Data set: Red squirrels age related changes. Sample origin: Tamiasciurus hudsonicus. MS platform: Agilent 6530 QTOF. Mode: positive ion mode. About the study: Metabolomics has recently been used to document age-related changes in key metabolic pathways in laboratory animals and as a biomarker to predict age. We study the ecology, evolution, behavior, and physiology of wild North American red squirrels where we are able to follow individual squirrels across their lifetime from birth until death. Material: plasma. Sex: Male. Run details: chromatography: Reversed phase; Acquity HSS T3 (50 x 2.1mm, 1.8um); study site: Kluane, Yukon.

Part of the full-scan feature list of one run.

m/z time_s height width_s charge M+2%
866.515 1334 2.1e4 6 1 -
410.259 1334 1.2e4 3 1 -
507.329 1334 9.5e3 5 - -
283.263 1334 7.3e3 7 1 -
740.417 1334 4.6e3 5 1 -
305.246 1334 4.5e3 6 - -
808.448 1334 4.1e3 4 - -
842.518 1334 2.0e4 5 1 -
723.446 1334 1.0e4 2 - -
722.427 1334 6.9e3 5 - -
744.439 1334 5.7e3 5 1 -
776.439 1334 5.3e3 4 1 -
898.541 1334 4.4e3 5 1 -
894.543 1334 4.0e3 5 1 -
890.550 1334 3.7e3 4 - -
297.241 1334 3.5e3 5 - -
141.959 1335 1.1e4 6 - -
551.356 1335 9.5e3 3 - -
872.559 1335 4.1e3 6 1 -
437.303 1335 4.0e3 4 - -
307.236 1335 3.9e3 4 - -
875.575 1335 3.8e3 6 - -
433.764 1335 3.8e3 4 - -
440.742 1335 3.4e3 4 - -
736.434 1335 3.2e3 5 - -
126.986 1335 3.1e3 6 - -
184.986 1335 2.1e4 6 1 40
375.252 1335 2.0e4 3 1 -
832.566 1335 8.3e3 5 - -
349.237 1335 8.2e3 3 - -
353.268 1335 7.9e3 4 - -
848.559 1335 7.6e3 5 1 -
140.995 1335 7.4e3 6 - -
292.655 1335 6.4e3 4 - -
692.412 1335 6.0e3 6 1 -
345.238 1335 4.7e3 3 - -
870.547 1335 4.6e3 6 1 -
552.351 1335 4.5e3 4 - -
732.432 1335 4.3e3 6 1 -
762.449 1335 4.2e3 6 1 -
892.544 1335 4.2e3 5 - -
319.233 1335 3.5e3 3 - -
363.255 1335 3.1e3 5 - -
856.556 1335 3.1e3 5 1 -
335.252 1335 3.0e3 5 - -
639.453 1336 2.1e4 2 1 -
365.269 1336 1.3e4 3 1 -
624.388 1336 1.0e4 3 1 -
145.955 1336 9.7e3 6 - -
595.382 1336 9.2e3 3 - -
357.241 1336 9.1e3 3 1 -
347.253 1336 8.8e3 4 - -
194.612 1336 8.8e3 3 2 -
277.216 1336 7.8e3 4 - -
354.297 1336 7.6e3 3 - -
882.544 1336 6.4e3 3 1 67
814.555 1336 6.0e3 7 - -
680.412 1336 5.8e3 4 1 -
896.540 1336 5.2e3 5 1 -
720.421 1336 4.7e3 6 - -
636.388 1336 4.4e3 3 - -
317.249 1336 4.3e3 4 - -
382.289 1336 4.3e3 3 - -
704.417 1336 4.0e3 7 1 -
746.431 1336 3.9e3 5 1 -
116.986 1336 3.9e3 5 - -
742.426 1336 3.8e3 6 1 -
760.440 1336 3.8e3 5 - -
638.398 1336 3.8e3 3 - -
485.320 1336 3.5e3 4 - -
784.444 1336 3.5e3 4 1 -
411.171 1336 3.3e3 3 - -
735.439 1336 3.3e3 4 - -
658.383 1336 3.3e3 3 1 72
167.013 1336 3.2e3 6 - -
142.989 1336 3.1e3 7 - -
790.558 1336 1.9e4 4 1 -
672.386 1336 1.9e4 4 1 25
457.295 1336 1.1e4 4 - -
99.969 1336 8.1e3 7 - -
652.389 1336 7.2e3 4 1 -
874.568 1336 7.2e3 6 - -
734.426 1336 6.5e3 6 - -
806.549 1336 6.2e3 4 1 -
299.257 1336 6.1e3 4 - -
706.423 1336 5.3e3 7 1 46
748.438 1336 5.0e3 4 1 -
504.314 1336 4.8e3 5 - -
468.348 1336 4.6e3 2 - -
860.549 1336 4.3e3 6 1 -
716.414 1336 4.2e3 3 - -
664.393 1336 3.9e3 4 - -
792.530 1336 3.5e3 4 - -
679.407 1336 3.4e3 4 - -
840.531 1336 3.3e3 3 - -
683.434 1337 7.0e3 2 1 -
666.397 1337 6.9e3 8 1 -
694.422 1337 5.4e3 5 1 -
727.455 1337 5.2e3 4 - -
688.394 1337 4.4e3 6 1 -
